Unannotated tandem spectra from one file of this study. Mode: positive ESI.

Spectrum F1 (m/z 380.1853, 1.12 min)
dominant (20-100%) at m/z 115.087,134.027,149.074,233.096,250.122,362.174.
intermediate (5-20%) at m/z 56.050,187.090,221.096,223.050,223.063,234.080.
minor (0-5%) at m/z 58.969,69.052,163.015,179.084,226.104,240.056,246.287,260.106,261.126,314.786,365.404.

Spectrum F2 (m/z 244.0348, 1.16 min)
dominant (20-100%) at m/z 186.912,203.008,204.923.
intermediate (5-20%) at m/z 142.948,221.018.
minor (0-5%) at m/z 65.059,71.058,87.993,138.876.

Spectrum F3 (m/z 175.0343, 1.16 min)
dominant (20-100%) at m/z 128.131.
intermediate (5-20%) at m/z 127.125,129.135,175.034.
minor (0-5%) at m/z 62.983,113.087,133.927,137.087,138.093,151.938,157.110.

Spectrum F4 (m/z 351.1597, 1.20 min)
dominant (20-100%) at m/z 284.119,346.184.
intermediate (5-20%) at m/z 70.066,90.971,142.132,196.946,289.162,347.186.

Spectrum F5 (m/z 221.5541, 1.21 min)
dominant (20-100%) at m/z 154.073,180.052,181.060,182.068.
intermediate (5-20%) at m/z 119.050,178.123,179.981,197.992.
minor (0-5%) at m/z 58.066,142.997,165.065,183.071,204.050,205.059,206.067,210.046.

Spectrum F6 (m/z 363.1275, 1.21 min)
dominant (20-100%) at m/z 182.067,217.162,217.175.
intermediate (5-20%) at m/z 79.022,110.874,146.174,182.011,224.942,264.192.

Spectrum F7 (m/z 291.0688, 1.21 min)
dominant (20-100%) at m/z 215.778,240.058,250.042,258.068,268.053.
minor (0-5%) at m/z 66.095,80.949,129.016,186.892,219.918,267.884.

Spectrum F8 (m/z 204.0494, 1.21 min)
dominant (20-100%) at m/z 204.049.
intermediate (5-20%) at m/z 103.095.
minor (0-5%) at m/z 62.061,64.008,84.045,87.918,97.029,102.092,132.102,138.055,149.024,164.041,179.992,197.992.

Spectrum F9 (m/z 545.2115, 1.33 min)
dominant (20-100%) at m/z 339.109,396.131.
intermediate (5-20%) at m/z 239.082,294.087,311.115,322.082,351.110,379.104,408.131,453.150,528.185.
minor (0-5%) at m/z 58.001,80.948,83.893,115.051,156.051,169.976,183.219,229.748,268.109,279.077,334.083,339.421,368.135,373.750,436.127,510.170.

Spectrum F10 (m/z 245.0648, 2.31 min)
dominant (20-100%) at m/z 86.097,222.015,245.064.
intermediate (5-20%) at m/z 80.948,115.977,185.010.
minor (0-5%) at m/z 57.036,63.931.

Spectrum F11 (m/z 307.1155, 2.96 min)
dominant (20-100%) at m/z 186.912,307.115.
intermediate (5-20%) at m/z 80.949,98.090,164.930,194.912,288.860.
minor (0-5%) at m/z 78.922,79.068,150.985.

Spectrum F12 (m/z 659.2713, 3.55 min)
dominant (20-100%) at m/z 136.062,456.722.
intermediate (5-20%) at m/z 222.024,348.071.
minor (0-5%) at m/z 117.886,120.004,259.945,297.905,320.861,365.740,448.213.
